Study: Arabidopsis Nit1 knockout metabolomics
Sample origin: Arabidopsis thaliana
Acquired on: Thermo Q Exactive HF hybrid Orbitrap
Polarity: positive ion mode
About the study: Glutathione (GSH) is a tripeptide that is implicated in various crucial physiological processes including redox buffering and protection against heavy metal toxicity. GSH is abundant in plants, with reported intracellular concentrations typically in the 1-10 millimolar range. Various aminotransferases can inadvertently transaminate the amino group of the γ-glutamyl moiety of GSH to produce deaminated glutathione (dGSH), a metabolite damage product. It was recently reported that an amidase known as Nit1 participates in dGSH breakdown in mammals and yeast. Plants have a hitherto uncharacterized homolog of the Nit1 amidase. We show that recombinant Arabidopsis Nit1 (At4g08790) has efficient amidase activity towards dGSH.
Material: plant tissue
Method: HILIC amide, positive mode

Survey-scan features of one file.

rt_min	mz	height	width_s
3.40	224.0681	8.6e5	6
3.40	184.1446	7.1e5	5
3.40	371.0980	6.4e5	4
3.40	209.0446	5.3e5	6
3.40	179.0705	5.2e5	6
3.40	425.0848	1.4e6	6
3.40	355.1027	8.0e5	7
3.40	165.1276	6.6e5	6
3.41	161.1326	1.6e6	7
3.42	118.0653	2.3e6	12
3.42	148.0606	1.5e6	6
3.43	88.0758	2.5e6	2
3.44	214.1020	6.3e5	17
3.45	343.1079	2.6e6	5
3.45	135.1169	2.6e6	6
3.45	149.0963	2.3e6	5
3.45	163.1119	1.8e6	6
3.45	104.0707	1.6e6	1
3.45	445.2550	1.6e6	7
3.45	344.0999	1.5e6	7
3.45	432.2595	1.2e6	5
3.45	123.0806	1.2e6	5
3.45	508.1546	1.0e6	5
3.45	119.0857	8.6e5	8
3.45	179.1433	7.9e5	5
3.45	164.0919	7.3e5	5
3.45	107.0857	5.6e5	6
3.45	409.1836	5.4e5	5
3.46	113.0598	7.4e5	5
3.46	163.0755	5.2e5	2
3.47	233.1123	5.2e5	2
3.49	225.1486	4.6e6	12
3.49	782.5692	4.3e6	18
3.49	189.1275	3.0e6	7
3.49	268.1394	1.8e6	10
3.49	359.1309	1.7e6	7
3.49	130.0500	1.5e6	29
3.49	189.1137	1.3e6	3
3.49	130.0653	1.3e6	4
3.49	241.1436	1.2e6	9
3.49	107.9669	1.1e6	9
3.49	131.0527	1.0e6	8
3.49	155.1432	1.0e6	4
3.49	192.0505	9.1e5	13
3.49	508.2183	9.0e5	8
3.49	344.1343	7.9e5	6
3.49	176.0378	7.6e5	37
3.49	103.0755	7.5e5	8
3.49	195.0654	7.2e5	8
3.49	358.1505	7.2e5	5
3.49	305.1500	5.8e5	12
3.49	103.0577	5.5e5	7
3.49	180.0512	5.5e5	5
3.49	223.1333	5.4e5	9
3.49	333.1913	5.4e5	4
3.49	387.1624	5.3e5	2
3.50	321.1448	6.6e5	7
3.53	156.1133	2.9e6	4
3.53	478.1437	1.2e6	6
3.53	175.0756	8.8e5	7
3.53	568.2396	7.8e5	6
3.53	341.1388	5.7e5	7
3.53	137.0599	5.4e5	8
3.53	123.1169	5.4e5	7
3.54	282.1551	2.2e6	10
3.54	598.2500	9.4e5	6
3.54	117.0659	5.8e5	3
3.56	156.1133	4.2e6	2
3.56	158.0272	3.8e6	6
3.56	88.0758	2.7e6	10
3.56	147.0653	8.3e5	9
3.56	339.1079	5.3e5	4
3.58	378.1763	1.5e6	7
3.58	296.0980	1.2e6	9
3.58	120.0445	1.1e6	6
3.58	210.0612	6.4e5	7
3.59	156.1133	3.2e6	1
3.60	328.1428	4.9e6	1
3.60	184.0607	4.2e6	2
3.60	324.1116	3.9e6	2
3.60	131.0527	3.6e6	2
3.60	573.4886	3.3e6	2
3.60	213.1489	2.4e6	1
3.60	575.5042	1.8e6	1
3.60	160.0758	1.7e6	4
3.60	103.0578	1.1e6	1
3.60	135.1169	1.1e6	2
3.60	209.1175	9.9e5	7
3.60	159.0442	8.6e5	4
3.60	302.1238	7.2e5	9
3.60	227.1279	6.2e5	1
3.60	114.0552	5.5e5	2
3.61	834.5404	3.4e6	2
3.61	762.5277	2.5e6	2
3.61	743.4868	1.5e6	2
3.61	764.5438	1.1e6	2
3.61	856.5245	9.2e5	2
3.62	130.1592	1.4e6	2
3.62	171.1381	1.2e6	23
3.62	368.2284	8.0e5	21
3.65	102.1278	1.4e6	2
3.65	760.5796	5.3e5	29
3.66	162.0551	2.9e6	9
3.66	130.1592	1.5e6	4
3.67	778.5389	3.6e6	25
3.67	758.5695	3.2e6	30
3.67	350.0936	7.2e5	8
3.69	163.1330	2.2e6	111
3.71	274.0924	9.6e5	16
3.71	61.0399	8.6e5	24
3.72	118.0653	2.0e6	5
3.73	130.1592	1.6e6	6
3.73	158.0272	3.6e6	6
3.73	214.1018	5.2e5	3
3.77	158.0272	4.3e6	7
3.78	233.0594	6.7e5	8
3.80	124.0395	1.4e6	2
3.81	85.0649	5.6e5	3
3.82	118.0653	1.9e6	2
3.83	470.1452	1.8e6	16
3.83	361.1497	8.6e5	13
3.84	130.1592	1.6e6	7
3.84	500.1556	1.1e6	14
3.84	199.0967	1.0e6	13
3.85	124.0395	4.7e6	3
3.85	214.1020	6.2e5	5
3.85	230.1026	1.2e6	6
3.86	373.1837	5.6e5	10
3.88	88.0758	2.9e6	9
3.88	118.0653	1.9e6	2
3.89	158.0272	4.1e6	2
3.89	214.0803	8.0e5	14
3.90	282.1551	1.4e6	9
3.91	154.0500	9.3e5	29
3.91	85.0649	7.4e5	7
3.92	92.0370	1.2e6	4
3.93	209.1176	6.3e5	7
3.96	158.0272	4.1e6	4
3.99	756.5544	4.7e6	24
3.99	345.0839	9.0e5	12
3.99	309.1006	7.6e5	10
4.01	118.0653	2.1e6	8
4.01	738.5078	6.0e5	10
4.02	158.0272	3.5e6	3
4.04	325.0778	5.6e5	12
4.05	388.1465	8.3e5	13
4.06	162.0551	2.4e6	8
4.06	130.1592	1.8e6	10
4.06	312.1657	8.1e5	17
4.06	365.0705	5.1e5	13
4.08	158.0272	3.7e6	3
4.09	163.1330	2.2e6	25
4.10	180.1596	5.3e5	161
4.12	158.0272	2.8e6	4
4.13	406.2078	1.2e6	21
4.13	142.1229	8.1e5	51
4.13	714.5079	6.9e5	14
4.13	411.1632	5.9e5	12
4.14	188.1284	3.2e6	62
4.15	88.0758	2.8e6	20
4.15	135.1017	1.1e6	9
4.15	61.0399	9.4e5	19
4.15	104.1071	7.8e5	21
4.16	102.1279	4.6e6	30
4.16	118.0653	2.1e6	9
4.16	130.1592	1.9e6	6
4.16	225.0871	9.4e5	5
4.16	319.1367	8.4e5	6
4.16	274.0748	7.2e5	10
4.16	156.1021	6.9e5	63
4.16	310.1499	5.4e5	7
4.16	260.0769	5.2e5	10
4.19	130.1592	1.9e6	2
4.20	118.0653	1.9e6	3
4.20	270.1187	1.2e6	8
4.20	311.0378	5.6e5	10
4.20	275.0738	5.1e5	6
4.20	163.1330	2.2e6	8
4.23	134.0813	7.6e5	10
4.24	130.1592	2.1e6	5
4.24	184.0642	1.8e6	5
4.24	130.0653	5.6e5	7
4.25	399.1512	4.0e6	4
4.25	318.1552	3.4e6	11
4.25	380.1921	2.2e6	5
4.25	236.1131	1.6e6	7
4.25	385.1474	1.4e6	6
4.25	207.1383	1.3e6	7
4.25	720.5549	1.1e6	18
4.25	92.0370	1.1e6	4
4.25	409.1838	1.0e6	18
4.25	115.0755	8.4e5	7
4.25	404.1923	6.4e5	11
4.25	716.5234	6.3e5	5
4.25	316.0668	5.7e5	6
4.26	284.0625	1.4e6	5
4.26	301.1398	1.2e6	6
4.26	307.1292	6.3e5	4
4.26	151.0756	5.7e5	5
4.28	210.0612	3.2e6	4
